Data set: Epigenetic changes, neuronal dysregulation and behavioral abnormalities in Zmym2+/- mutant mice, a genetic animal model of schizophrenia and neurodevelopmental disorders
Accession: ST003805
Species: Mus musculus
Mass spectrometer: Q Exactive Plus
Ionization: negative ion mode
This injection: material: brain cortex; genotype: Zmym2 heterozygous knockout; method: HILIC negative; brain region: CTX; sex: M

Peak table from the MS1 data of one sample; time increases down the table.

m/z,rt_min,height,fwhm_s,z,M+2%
213.186,3.28,1.5e5,7,-,-
174.962,3.28,1.4e5,15,-,-
170.960,3.29,1.2e5,14,-,-
97.988,3.29,9.8e5,1,1,-
95.997,3.29,4.0e5,4,-,-
221.155,3.29,3.7e5,6,-,-
425.095,3.29,3.1e5,4,1,-
92.025,3.29,1.4e6,2,-,-
146.966,3.29,6.5e5,6,-,-
174.955,3.29,6.2e5,17,-,-
187.973,3.29,3.2e5,16,-,-
292.892,3.29,2.9e5,10,-,-
136.007,3.29,2.4e5,4,-,-
394.105,3.29,2.3e5,11,-,-
188.971,3.29,2.1e5,18,-,-
136.937,3.29,1.6e5,6,-,-
163.019,3.29,1.4e5,4,-,-
156.952,3.29,1.4e5,14,-,-
312.052,3.29,1.3e5,7,-,-
156.944,3.30,6.1e5,16,-,-
395.101,3.30,7.5e5,12,-,-
200.990,3.30,3.8e5,19,-,-
285.047,3.30,3.7e5,18,-,-
253.021,3.30,3.0e5,17,-,-
295.228,3.30,2.0e5,4,1,-
101.024,3.30,1.7e5,11,-,-
87.009,3.30,1.6e5,11,-,-
76.970,3.31,9.6e5,6,-,-
173.958,3.31,8.8e5,9,-,-
155.947,3.31,8.7e5,16,-,-
199.171,3.31,7.5e5,4,1,-
94.981,3.31,6.8e5,3,-,-
246.940,3.31,3.0e5,14,-,-
427.322,3.31,1.7e5,4,1,-
108.996,3.31,4.0e5,20,-,-
73.029,3.32,2.5e5,2,-,-
396.104,3.32,1.3e5,11,-,-
232.925,3.32,1.1e6,21,-,-
97.988,3.32,9.7e5,4,-,-
233.924,3.32,1.9e5,9,-,-
420.126,3.32,1.5e5,4,-,-
209.067,3.32,1.3e5,10,-,-
279.197,3.32,5.4e5,4,1,-
325.033,3.33,1.3e5,6,-,-
234.922,3.33,1.2e5,8,-,-
208.073,3.33,2.4e5,19,-,-
277.145,3.33,1.3e5,4,-,-
130.051,3.34,1.2e6,4,-,-
127.051,3.34,3.4e5,2,-,-
271.228,3.34,1.4e5,5,1,-
94.981,3.34,6.0e5,4,-,-
127.015,3.36,1.6e5,12,-,-
130.087,3.36,3.1e5,5,-,-
139.020,3.36,1.7e5,6,-,-
73.029,3.37,2.8e5,3,-,-
170.044,3.37,1.7e5,7,-,-
161.082,3.37,2.5e5,4,-,-
468.105,3.38,4.4e5,6,-,-
128.035,3.38,1.9e5,4,-,-
350.081,3.38,1.4e5,9,-,-
378.104,3.38,1.2e5,3,-,-
535.154,3.38,1.1e6,5,1,6
266.649,3.38,4.0e5,6,1,-
180.034,3.38,2.5e5,4,-,-
573.111,3.38,2.1e5,5,1,-
270.064,3.38,1.8e5,6,-,-
638.256,3.38,1.5e5,5,1,-
561.126,3.38,1.3e5,6,1,-
303.050,3.39,1.6e5,7,-,-
539.142,3.39,1.3e5,2,-,-
75.009,3.39,1.3e5,8,-,-
330.070,3.39,6.0e5,8,-,-
267.495,3.39,2.7e5,6,-,-
268.071,3.39,1.1e6,6,-,-
349.077,3.41,8.3e5,9,-,-
159.078,3.41,2.5e5,5,-,-
171.103,3.41,2.3e5,8,-,-
75.009,3.41,2.2e5,2,-,-
128.035,3.41,2.1e5,4,-,-
71.014,3.41,1.6e5,12,-,-
99.009,3.41,1.4e5,7,-,-
95.997,3.42,3.2e5,7,-,-
138.020,3.42,1.7e5,4,-,-
101.024,3.42,1.6e5,14,-,-
409.080,3.43,7.0e5,5,1,-
333.208,3.43,3.7e5,5,1,-
130.087,3.43,3.2e5,6,-,-
122.976,3.43,3.2e5,9,-,-
233.118,3.43,3.1e5,4,1,-
157.124,3.43,2.5e5,4,-,-
206.013,3.43,2.3e5,5,-,-
408.084,3.43,2.1e5,4,-,-
142.999,3.43,1.8e5,5,-,-
173.958,3.43,7.4e5,9,-,-
94.981,3.43,6.3e5,2,-,-
315.197,3.43,4.1e5,5,1,-
188.987,3.43,3.2e5,4,-,-
335.080,3.43,1.8e5,4,-,-
116.035,3.43,1.3e5,16,-,-
75.009,3.43,4.8e5,1,-,-
351.218,3.43,3.6e5,4,1,-
136.937,3.43,1.5e5,3,-,-
204.086,3.44,4.7e5,5,-,-
129.019,3.44,2.2e5,6,-,-
114.020,3.44,1.3e5,5,-,-
89.024,3.44,6.8e5,7,-,-
145.087,3.44,2.5e5,4,-,-
94.981,3.45,5.5e5,6,-,-
407.282,3.45,1.9e5,27,-,-
117.056,3.45,3.8e5,2,-,-
352.052,3.46,4.3e5,5,1,-
116.051,3.46,2.2e5,4,-,-
289.056,3.46,3.3e5,4,1,-
131.071,3.47,5.4e5,2,-,-
95.997,3.47,2.5e5,4,-,-
393.067,3.47,2.0e5,4,-,-
157.087,3.47,1.2e5,9,-,-
141.017,3.48,8.4e5,3,-,-
213.016,3.48,1.5e5,4,-,-
160.912,3.49,7.7e5,36,-,-
259.955,3.49,5.7e5,10,-,-
158.912,3.49,8.4e5,35,-,-
131.071,3.49,6.7e5,3,1,-
346.987,3.49,5.8e5,11,-,-
117.056,3.50,1.1e6,3,-,-
73.029,3.50,2.7e5,4,-,-
130.087,3.50,2.9e5,2,-,-
115.997,3.51,4.4e5,5,-,-
187.981,3.52,1.6e5,4,-,-
157.012,3.52,3.6e5,4,-,-
85.027,3.53,3.4e5,4,-,-
228.997,3.53,2.7e5,4,1,-
97.988,3.53,7.5e5,4,-,-
113.022,3.53,2.5e5,6,-,-
99.006,3.53,1.5e5,4,-,-
124.992,3.54,1.3e6,1,-,-
152.003,3.54,3.8e5,4,-,-
94.981,3.55,6.5e5,2,-,-
250.001,3.55,1.3e5,3,-,-
126.003,3.56,7.9e5,2,-,-
97.988,3.56,7.2e5,4,-,-
95.997,3.56,2.4e5,9,-,-
122.976,3.56,1.7e5,8,-,-
208.985,3.56,1.1e6,3,1,6
115.077,3.56,2.1e5,4,-,-
245.067,3.57,1.6e5,5,-,-
136.937,3.57,1.4e5,5,-,-
141.017,3.57,9.5e5,6,-,-
190.055,3.57,7.7e5,4,-,-
169.018,3.57,6.1e5,2,-,-
189.088,3.57,4.5e5,4,1,-
171.078,3.57,1.3e5,3,-,-
599.321,3.57,8.9e5,4,1,-
94.981,3.57,8.2e5,2,-,-
173.958,3.57,7.5e5,4,-,-
217.003,3.57,7.1e5,31,-,-
127.051,3.57,2.6e5,2,-,-
141.980,3.57,2.0e5,4,-,-
142.051,3.57,1.5e5,4,-,-
148.044,3.57,1.5e5,4,-,-
271.988,3.57,1.4e5,3,-,-
106.981,3.58,2.7e5,2,-,-
182.046,3.58,2.2e5,4,-,-
95.934,3.58,1.3e5,1,-,-
418.001,3.59,2.4e5,3,-,-
74.025,3.59,5.5e5,2,-,-
126.987,3.59,5.4e5,2,-,-
169.018,3.60,6.4e5,3,1,-
126.012,3.60,7.2e5,1,-,-
375.951,3.60,2.5e5,4,-,-
99.009,3.60,1.6e5,6,-,-
96.976,3.60,1.3e5,5,-,-
133.014,3.61,1.8e5,4,-,-
149.028,3.61,1.3e5,4,-,-
127.051,3.61,9.8e5,2,-,-
126.012,3.62,1.1e6,1,-,-
619.291,3.62,6.3e5,4,1,-
119.054,3.62,1.9e5,6,-,-
131.035,3.62,1.9e5,4,-,-
176.039,3.63,2.4e5,5,-,-
353.234,3.63,1.9e5,5,-,-
163.061,3.63,1.6e5,6,-,-
125.991,3.63,1.5e5,4,-,-
242.176,3.63,5.2e5,7,-,-
571.290,3.63,3.3e5,2,-,-
188.057,3.63,1.3e5,5,-,-
228.052,3.64,7.1e5,5,1,-
97.988,3.64,6.3e5,3,-,-
123.997,3.64,1.9e5,3,-,-
123.992,3.64,1.1e6,1,-,-
72.009,3.64,1.8e5,8,-,-
124.020,3.64,3.4e5,4,-,-
188.093,3.65,1.2e5,4,-,-
73.120,3.66,1.4e5,7,-,-
125.866,3.66,1.2e5,5,-,-
196.025,3.67,5.7e5,5,-,-
626.065,3.67,1.9e5,2,-,-
191.020,3.67,1.3e5,3,-,-
624.068,3.67,5.8e5,3,-,-
749.086,3.67,3.7e5,4,-,-
